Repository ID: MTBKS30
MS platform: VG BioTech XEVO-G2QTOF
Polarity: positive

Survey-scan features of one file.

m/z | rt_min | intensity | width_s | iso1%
85.077 | 10.74 | 3.7e2 | 1 | -
186.980 | 10.74 | 5.8e2 | 1 | -
284.911 | 10.74 | 4.7e2 | 3 | -
113.018 | 10.75 | 5.0e2 | 2 | -
141.984 | 10.75 | 3.8e2 | 3 | -
90.506 | 10.76 | 8.0e2 | 3 | -
91.505 | 10.76 | 4.0e2 | 1 | -
267.268 | 10.77 | 5.1e2 | 2 | -
267.273 | 10.79 | 6.1e2 | 1 | -
283.265 | 10.79 | 6.9e2 | 2 | -
607.243 | 10.80 | 5.0e2 | 1 | -
281.249 | 10.82 | 4.1e2 | 1 | -
606.252 | 10.82 | 3.8e2 | 2 | -
607.261 | 10.82 | 7.9e2 | 3 | -
112.020 | 10.82 | 4.1e2 | 1 | -
607.269 | 10.84 | 3.8e2 | 1 | -
255.232 | 10.84 | 6.8e2 | 2 | -
280.270 | 10.84 | 7.9e2 | 1 | -
284.266 | 10.85 | 7.4e2 | 0 | -
281.263 | 10.85 | 5.1e2 | 1 | -
279.232 | 10.85 | 5.0e2 | 0 | -
570.588 | 10.86 | 7.6e2 | 1 | -
263.238 | 10.86 | 8.9e2 | 2 | -
249.259 | 10.87 | 5.3e2 | 1 | -
281.258 | 10.87 | 7.3e2 | 0 | -
570.598 | 10.87 | 8.5e2 | 2 | 33
509.400 | 10.87 | 4.0e2 | 1 | -
149.024 | 10.87 | 6.2e2 | 1 | -
171.150 | 10.87 | 4.3e2 | 1 | -
547.372 | 10.87 | 4.1e2 | 2 | -
255.230 | 10.88 | 7.2e2 | 1 | -
153.136 | 10.88 | 4.8e2 | 1 | -
181.122 | 10.88 | 5.8e2 | 2 | -
227.198 | 10.88 | 3.9e2 | 1 | -
223.985 | 10.88 | 4.1e2 | 2 | -
503.334 | 10.88 | 3.9e2 | 1 | -
249.256 | 10.89 | 7.4e2 | 1 | -
144.983 | 10.89 | 3.6e2 | 2 | -
459.301 | 10.89 | 4.0e2 | 1 | -
526.422 | 10.89 | 3.7e2 | 3 | -
144.979 | 10.89 | 3.9e2 | 1 | -
171.145 | 10.89 | 3.6e2 | 0 | -
599.626 | 10.90 | 8.5e2 | 1 | -
415.285 | 10.90 | 4.4e2 | 2 | -
591.387 | 10.90 | 4.2e2 | 1 | -
153.126 | 10.90 | 5.0e2 | 6 | -
547.355 | 10.90 | 4.2e2 | 1 | -
438.376 | 10.90 | 4.0e2 | 3 | -
223.989 | 10.90 | 3.9e2 | 3 | -
279.232 | 10.90 | 8.9e2 | 3 | -
465.374 | 10.90 | 5.4e2 | 2 | -
255.226 | 10.90 | 4.7e2 | 1 | -
411.211 | 10.90 | 3.6e2 | 3 | -
265.252 | 10.90 | 5.3e2 | 3 | -
570.452 | 10.90 | 4.1e2 | 3 | -
509.409 | 10.90 | 3.8e2 | 2 | -
249.259 | 10.91 | 8.5e2 | 3 | -
679.450 | 10.93 | 4.0e2 | 2 | -
658.513 | 10.93 | 3.8e2 | 3 | -
109.102 | 10.93 | 3.8e2 | 4 | -
354.412 | 10.93 | 3.7e2 | 2 | -
130.160 | 10.93 | 3.7e2 | 3 | -
482.406 | 10.93 | 7.3e2 | 2 | -
144.986 | 10.93 | 6.4e2 | 2 | -
381.239 | 10.93 | 6.0e2 | 0 | -
422.382 | 10.93 | 4.9e2 | 2 | -
378.336 | 10.93 | 3.9e2 | 3 | -
547.370 | 10.93 | 3.8e2 | 1 | -
421.360 | 10.93 | 6.8e2 | 2 | -
352.325 | 10.93 | 5.5e2 | 2 | -
415.276 | 10.93 | 5.0e2 | 3 | -
591.385 | 10.93 | 4.8e2 | 3 | -
255.233 | 10.93 | 4.6e2 | 2 | -
466.408 | 10.93 | 4.5e2 | 2 | -
373.264 | 10.93 | 4.4e2 | 1 | -
213.224 | 10.93 | 3.7e2 | 2 | -
297.244 | 10.93 | 6.5e2 | 5 | -
352.318 | 10.93 | 6.4e2 | 2 | -
635.424 | 10.93 | 5.5e2 | 5 | -
333.304 | 10.93 | 4.4e2 | 2 | -
598.639 | 10.94 | 7.7e2 | 1 | -
233.156 | 10.94 | 4.6e2 | 3 | -
315.195 | 10.94 | 5.5e2 | 3 | -
333.301 | 10.94 | 5.2e2 | 2 | -
383.250 | 10.94 | 5.0e2 | 2 | -
373.258 | 10.94 | 4.0e2 | 1 | -
383.258 | 10.94 | 9.0e2 | 2 | -
531.335 | 10.94 | 7.7e2 | 1 | 28
614.490 | 10.94 | 4.2e2 | 2 | -
317.212 | 10.94 | 9.3e2 | 2 | -
531.351 | 10.94 | 8.9e2 | 1 | -
600.400 | 10.94 | 7.1e2 | 1 | -
435.291 | 10.94 | 5.2e2 | 3 | -
532.346 | 10.94 | 4.3e2 | 2 | -
171.145 | 10.94 | 6.1e2 | 1 | -
581.399 | 10.94 | 4.4e2 | 1 | 43
255.239 | 10.94 | 3.8e2 | 1 | -
381.244 | 10.95 | 8.7e2 | 2 | -
617.404 | 10.95 | 7.4e2 | 1 | 62
299.201 | 10.95 | 5.8e2 | 1 | -
493.378 | 10.95 | 5.2e2 | 1 | -
482.423 | 10.95 | 3.9e2 | 1 | -
598.626 | 10.95 | 8.9e2 | 2 | -
618.422 | 10.95 | 8.3e2 | 2 | 36
382.249 | 10.95 | 5.8e2 | 3 | -
167.107 | 10.95 | 5.1e2 | 3 | -
240.158 | 10.95 | 3.8e2 | 1 | -
431.317 | 10.95 | 9.7e2 | 3 | 37
526.429 | 10.95 | 6.4e2 | 3 | -
365.247 | 10.95 | 4.0e2 | 2 | -
626.653 | 10.95 | 9.9e2 | 2 | -
171.151 | 10.95 | 8.7e2 | 1 | -
547.375 | 10.95 | 4.7e2 | 2 | -
493.387 | 10.96 | 6.8e2 | 3 | 29
457.355 | 10.96 | 4.7e2 | 1 | -
615.387 | 10.96 | 3.9e2 | 1 | -
505.306 | 10.96 | 6.5e2 | 1 | -
570.460 | 10.96 | 6.1e2 | 1 | -
493.399 | 10.96 | 4.9e2 | 4 | -
505.288 | 10.96 | 6.5e2 | 2 | -
167.103 | 10.96 | 4.5e2 | 1 | -
547.352 | 10.96 | 4.3e2 | 1 | -
268.277 | 10.96 | 6.6e2 | 1 | -
268.268 | 10.96 | 6.2e2 | 1 | -
526.438 | 10.96 | 5.8e2 | 2 | -
381.234 | 10.96 | 5.0e2 | 1 | -
512.403 | 10.96 | 4.9e2 | 3 | 41
422.386 | 10.97 | 3.6e2 | 2 | -
421.353 | 10.97 | 9.1e2 | 1 | 22
371.258 | 10.97 | 4.1e2 | 0 | -
295.222 | 10.97 | 4.1e2 | 2 | -
438.391 | 10.97 | 3.7e2 | 1 | -
626.660 | 10.97 | 9.3e2 | 4 | -
163.113 | 10.97 | 5.2e2 | 4 | -
459.310 | 10.97 | 8.9e2 | 7 | -
482.405 | 10.97 | 7.8e2 | 2 | -
171.150 | 10.97 | 6.9e2 | 2 | -
503.331 | 10.97 | 6.8e2 | 1 | -
626.670 | 10.97 | 6.2e2 | 1 | -
195.126 | 10.97 | 3.9e2 | 2 | -
255.234 | 10.97 | 5.5e2 | 3 | -
282.252 | 10.97 | 4.1e2 | 1 | -
422.379 | 10.97 | 3.8e2 | 1 | -
236.142 | 10.97 | 3.6e2 | 1 | -
438.376 | 10.98 | 7.7e2 | 1 | -
338.344 | 10.98 | 5.5e2 | 1 | -
224.167 | 10.98 | 4.5e2 | 5 | -
378.330 | 10.98 | 5.4e2 | 1 | -
251.186 | 10.98 | 3.7e2 | 2 | -
615.424 | 10.98 | 3.6e2 | 1 | -
415.281 | 10.98 | 6.1e2 | 2 | -
354.407 | 10.98 | 5.1e2 | 5 | -
616.404 | 10.98 | 4.5e2 | 1 | -
241.217 | 10.98 | 4.2e2 | 2 | -
487.273 | 10.98 | 4.2e2 | 1 | -
391.279 | 10.98 | 3.6e2 | 2 | -
520.442 | 10.98 | 7.8e2 | 1 | -
438.382 | 10.98 | 4.8e2 | 1 | -
514.338 | 10.98 | 4.0e2 | 1 | -
333.301 | 10.99 | 5.2e2 | 3 | -
617.414 | 10.99 | 3.9e2 | 1 | -
224.164 | 10.99 | 5.4e2 | 2 | -
268.268 | 10.99 | 4.8e2 | 2 | -
381.241 | 10.99 | 4.3e2 | 1 | 38
151.097 | 10.99 | 3.9e2 | 1 | -
124.088 | 10.99 | 3.7e2 | 3 | -
492.404 | 10.99 | 9.3e2 | 3 | -
520.439 | 10.99 | 7.2e2 | 1 | -
315.197 | 10.99 | 4.2e2 | 1 | -
377.326 | 11.00 | 9.5e2 | 3 | -
179.070 | 11.00 | 7.6e2 | 1 | -
547.370 | 11.00 | 4.2e2 | 2 | -
599.418 | 11.00 | 4.1e2 | 3 | -
169.088 | 11.00 | 3.9e2 | 2 | -
494.389 | 11.00 | 4.9e2 | 0 | -
635.413 | 11.00 | 4.4e2 | 1 | -
279.235 | 11.00 | 4.2e2 | 1 | -
487.282 | 11.00 | 7.5e2 | 1 | -
503.333 | 11.00 | 5.6e2 | 1 | -
520.431 | 11.00 | 5.6e2 | 1 | -
282.252 | 11.00 | 5.0e2 | 1 | -
457.375 | 11.00 | 4.4e2 | 1 | -
778.263 | 11.00 | 5.4e2 | 1 | -
627.656 | 11.00 | 4.3e2 | 1 | -
354.418 | 11.00 | 3.6e2 | 2 | -
391.284 | 11.00 | 5.7e2 | 1 | -
595.298 | 11.00 | 3.9e2 | 1 | -
615.394 | 11.00 | 3.7e2 | 0 | -
110.021 | 11.01 | 4.5e2 | 2 | -
371.255 | 11.01 | 3.7e2 | 2 | -
591.394 | 11.01 | 3.6e2 | 3 | -
492.417 | 11.01 | 4.4e2 | 1 | -
151.097 | 11.01 | 4.0e2 | 1 | -
694.176 | 11.01 | 4.4e2 | 1 | -
153.129 | 11.01 | 4.3e2 | 2 | -
732.126 | 11.01 | 3.8e2 | 1 | -
693.198 | 11.01 | 9.4e2 | 1 | -
356.354 | 11.01 | 6.9e2 | 1 | -
752.218 | 11.01 | 3.8e2 | 2 | -
381.244 | 11.02 | 4.3e2 | 2 | -
616.412 | 11.02 | 4.2e2 | 2 | -
245.115 | 11.02 | 3.9e2 | 2 | -
763.239 | 11.02 | 5.1e2 | 2 | -
335.200 | 11.02 | 4.0e2 | 1 | -
710.195 | 11.02 | 5.9e2 | 1 | -
179.069 | 11.02 | 3.8e2 | 1 | -
245.120 | 11.02 | 4.4e2 | 1 | -
284.264 | 11.03 | 5.1e2 | 3 | -
224.164 | 11.03 | 5.0e2 | 1 | -
598.627 | 11.03 | 4.7e2 | 1 | -
235.134 | 11.03 | 3.9e2 | 1 | -
297.243 | 11.03 | 4.6e2 | 4 | -
315.256 | 11.04 | 4.7e2 | 1 | -
354.412 | 11.04 | 4.5e2 | 2 | -
415.284 | 11.04 | 3.8e2 | 3 | -
282.254 | 11.04 | 5.5e2 | 1 | -
615.399 | 11.04 | 4.0e2 | 1 | -
614.480 | 11.04 | 3.9e2 | 1 | -
295.228 | 11.04 | 4.7e2 | 1 | -
525.229 | 11.04 | 4.6e2 | 1 | -
503.329 | 11.04 | 4.3e2 | 3 | -
136.022 | 11.04 | 3.8e2 | 1 | -
255.230 | 11.04 | 4.8e2 | 2 | -
438.387 | 11.04 | 3.8e2 | 2 | -
693.184 | 11.05 | 4.4e2 | 1 | -
609.305 | 11.05 | 4.0e2 | 1 | -
391.290 | 11.05 | 5.6e2 | 1 | -
245.115 | 11.05 | 5.2e2 | 1 | -
207.160 | 11.05 | 5.8e2 | 1 | -
391.285 | 11.05 | 4.6e2 | 2 | -
153.129 | 11.05 | 3.8e2 | 1 | -
187.127 | 11.05 | 3.6e2 | 4 | -
224.164 | 11.06 | 6.0e2 | 1 | -
563.197 | 11.06 | 4.3e2 | 1 | -
235.181 | 11.06 | 4.3e2 | 4 | -
224.168 | 11.06 | 6.4e2 | 4 | -
136.023 | 11.06 | 4.6e2 | 3 | -
591.377 | 11.06 | 4.0e2 | 1 | -
315.254 | 11.06 | 4.9e2 | 2 | -
295.224 | 11.06 | 4.0e2 | 2 | -
268.274 | 11.06 | 3.9e2 | 1 | -
469.267 | 11.06 | 4.3e2 | 0 | -
240.160 | 11.07 | 6.1e2 | 2 | -
626.668 | 11.07 | 4.2e2 | 1 | -
289.145 | 11.07 | 3.9e2 | 1 | -
255.237 | 11.07 | 3.8e2 | 1 | -
438.377 | 11.07 | 3.8e2 | 1 | -
599.414 | 11.07 | 4.4e2 | 2 | -
245.118 | 11.07 | 4.3e2 | 2 | -
268.085 | 11.07 | 4.3e2 | 3 | -
240.164 | 11.07 | 4.0e2 | 2 | -
255.234 | 11.07 | 3.6e2 | 2 | -
181.123 | 11.08 | 6.4e2 | 2 | -
284.264 | 11.08 | 3.7e2 | 1 | -
611.326 | 11.08 | 3.7e2 | 2 | 47
794.247 | 11.08 | 5.7e2 | 2 | -
793.233 | 11.08 | 1.0e3 | 1 | -
271.282 | 11.08 | 6.9e2 | 1 | -
315.258 | 11.09 | 4.0e2 | 1 | -
615.402 | 11.09 | 3.6e2 | 2 | -
354.409 | 11.09 | 7.5e2 | 1 | -
130.159 | 11.09 | 5.6e2 | 3 | -
153.132 | 11.09 | 4.6e2 | 1 | -
271.278 | 11.10 | 3.9e2 | 1 | -
271.286 | 11.10 | 4.5e2 | 1 | -
293.214 | 11.10 | 4.2e2 | 1 | -
297.245 | 11.10 | 3.7e2 | 1 | -
793.242 | 11.10 | 8.6e2 | 2 | -
245.115 | 11.10 | 5.1e2 | 1 | -
611.317 | 11.10 | 5.0e2 | 2 | -
281.255 | 11.10 | 4.3e2 | 1 | -
391.286 | 11.10 | 4.1e2 | 1 | -
1241.528 | 11.10 | 7.1e2 | 2 | 60
660.236 | 11.10 | 4.0e2 | 2 | -
112.019 | 11.10 | 3.6e2 | 2 | -
235.178 | 11.11 | 5.1e2 | 1 | -
265.252 | 11.11 | 1.0e3 | 3 | -
265.257 | 11.11 | 6.5e2 | 1 | -
270.287 | 11.11 | 4.5e2 | 1 | -
187.128 | 11.11 | 3.9e2 | 2 | -
240.160 | 11.12 | 4.4e2 | 1 | -
635.418 | 11.12 | 3.6e2 | 1 | -
794.254 | 11.12 | 5.6e2 | 1 | 25
1242.509 | 11.12 | 4.1e2 | 1 | -
207.163 | 11.12 | 5.5e2 | 1 | -
281.241 | 11.12 | 5.1e2 | 1 | -
112.016 | 11.12 | 3.7e2 | 1 | -
142.098 | 11.12 | 4.5e2 | 4 | -
235.185 | 11.13 | 3.8e2 | 2 | -
124.085 | 11.13 | 4.0e2 | 1 | -
256.269 | 11.13 | 4.0e2 | 1 | -
267.270 | 11.13 | 8.7e2 | 2 | -
338.337 | 11.13 | 6.7e2 | 1 | -
153.139 | 11.14 | 5.9e2 | 4 | -
207.159 | 11.14 | 6.3e2 | 5 | -
124.087 | 11.14 | 5.1e2 | 3 | -
236.146 | 11.14 | 4.1e2 | 3 | -
391.285 | 11.14 | 4.5e2 | 1 | -
254.152 | 11.14 | 3.9e2 | 1 | -
659.233 | 11.14 | 4.2e2 | 1 | -
149.022 | 11.15 | 5.4e2 | 1 | -
289.144 | 11.15 | 4.3e2 | 1 | -
240.162 | 11.15 | 5.8e2 | 1 | -
525.222 | 11.15 | 6.4e2 | 1 | -
599.405 | 11.15 | 5.2e2 | 2 | -
235.182 | 11.15 | 4.6e2 | 1 | -
124.085 | 11.15 | 4.6e2 | 1 | -
153.142 | 11.15 | 3.9e2 | 1 | -
151.095 | 11.16 | 3.6e2 | 1 | -
622.282 | 11.16 | 6.0e2 | 1 | -
397.163 | 11.16 | 4.1e2 | 2 | -
283.260 | 11.16 | 5.6e2 | 4 | -
251.183 | 11.16 | 5.3e2 | 1 | -
289.138 | 11.16 | 3.8e2 | 2 | -
149.024 | 11.17 | 5.9e2 | 4 | -
599.415 | 11.17 | 4.2e2 | 1 | -
631.233 | 11.18 | 3.7e2 | 1 | -
202.181 | 11.18 | 3.8e2 | 3 | -
354.408 | 11.18 | 6.4e2 | 5 | -
621.281 | 11.18 | 4.3e2 | 1 | -
124.089 | 11.19 | 4.0e2 | 1 | -
525.228 | 11.19 | 4.0e2 | 1 | -
649.435 | 11.19 | 3.6e2 | 1 | -
590.249 | 11.19 | 8.9e2 | 1 | -
207.158 | 11.19 | 6.1e2 | 5 | -
338.342 | 11.20 | 4.4e2 | 1 | -
631.244 | 11.20 | 4.3e2 | 1 | 51
256.263 | 11.20 | 3.8e2 | 2 | -
251.187 | 11.20 | 4.4e2 | 1 | -
136.022 | 11.20 | 4.1e2 | 1 | -
590.242 | 11.20 | 8.1e2 | 1 | -
637.270 | 11.20 | 5.0e2 | 2 | -
354.411 | 11.20 | 5.8e2 | 3 | -
235.182 | 11.20 | 5.2e2 | 1 | -
245.115 | 11.20 | 7.1e2 | 1 | -
236.141 | 11.21 | 3.7e2 | 4 | -
272.276 | 11.21 | 8.2e2 | 2 | -
525.234 | 11.21 | 6.1e2 | 1 | -
595.269 | 11.21 | 5.1e2 | 1 | -
289.144 | 11.22 | 4.7e2 | 1 | -
254.153 | 11.22 | 5.0e2 | 3 | -
235.179 | 11.22 | 4.4e2 | 1 | -
289.138 | 11.22 | 4.2e2 | 2 | -
124.087 | 11.22 | 5.0e2 | 1 | -
347.180 | 11.22 | 3.8e2 | 1 | -
354.406 | 11.23 | 5.5e2 | 1 | -
181.121 | 11.23 | 6.1e2 | 1 | -
661.407 | 11.23 | 4.4e2 | 2 | 38
525.236 | 11.23 | 6.4e2 | 1 | -
270.279 | 11.23 | 4.9e2 | 3 | -
235.176 | 11.23 | 3.6e2 | 1 | -
525.221 | 11.23 | 7.0e2 | 2 | -
517.346 | 11.23 | 4.3e2 | 1 | -
391.292 | 11.23 | 4.0e2 | 2 | -
600.422 | 11.23 | 4.3e2 | 1 | -
171.149 | 11.24 | 7.3e2 | 5 | -
281.247 | 11.24 | 4.6e2 | 2 | -
599.410 | 11.24 | 6.9e2 | 2 | -
473.322 | 11.25 | 4.6e2 | 1 | -
181.124 | 11.25 | 5.6e2 | 1 | -
299.200 | 11.25 | 4.5e2 | 1 | -
251.188 | 11.25 | 4.3e2 | 2 | -
245.117 | 11.25 | 6.1e2 | 4 | -
429.302 | 11.25 | 5.1e2 | 2 | -
111.020 | 11.25 | 4.1e2 | 3 | -
473.329 | 11.26 | 3.6e2 | 1 | -
590.242 | 11.26 | 4.5e2 | 2 | -
153.138 | 11.26 | 7.3e2 | 5 | -
224.165 | 11.27 | 9.7e2 | 2 | -
254.158 | 11.27 | 4.9e2 | 1 | -
271.274 | 11.27 | 4.8e2 | 1 | -
202.180 | 11.27 | 3.7e2 | 1 | -
111.019 | 11.28 | 3.8e2 | 2 | -
339.349 | 11.28 | 7.8e2 | 1 | -
112.088 | 11.28 | 3.7e2 | 5 | -
354.409 | 11.29 | 5.6e2 | 1 | -
242.286 | 11.29 | 3.7e2 | 1 | -
591.251 | 11.29 | 4.2e2 | 1 | -
385.353 | 11.29 | 3.8e2 | 1 | -
271.276 | 11.30 | 5.0e2 | 1 | -
281.250 | 11.30 | 4.1e2 | 1 | -
289.141 | 11.30 | 4.8e2 | 2 | -
591.266 | 11.30 | 3.6e2 | 3 | -
475.377 | 11.30 | 5.2e2 | 2 | -
124.086 | 11.30 | 4.3e2 | 1 | -
251.186 | 11.30 | 3.9e2 | 0 | -
181.123 | 11.30 | 3.8e2 | 1 | -
531.345 | 11.31 | 9.2e2 | 2 | -
111.021 | 11.31 | 4.2e2 | 1 | -
505.289 | 11.31 | 9.3e2 | 1 | 22
299.200 | 11.31 | 5.0e2 | 1 | -
423.309 | 11.31 | 5.7e2 | 2 | -
532.344 | 11.31 | 4.1e2 | 1 | -
354.415 | 11.32 | 5.3e2 | 2 | -
207.157 | 11.32 | 3.8e2 | 2 | -
240.160 | 11.32 | 3.8e2 | 1 | -
130.159 | 11.33 | 7.3e2 | 7 | -
354.408 | 11.33 | 5.3e2 | 1 | -
351.189 | 11.33 | 3.7e2 | 1 | -
526.221 | 11.33 | 4.8e2 | 1 | -
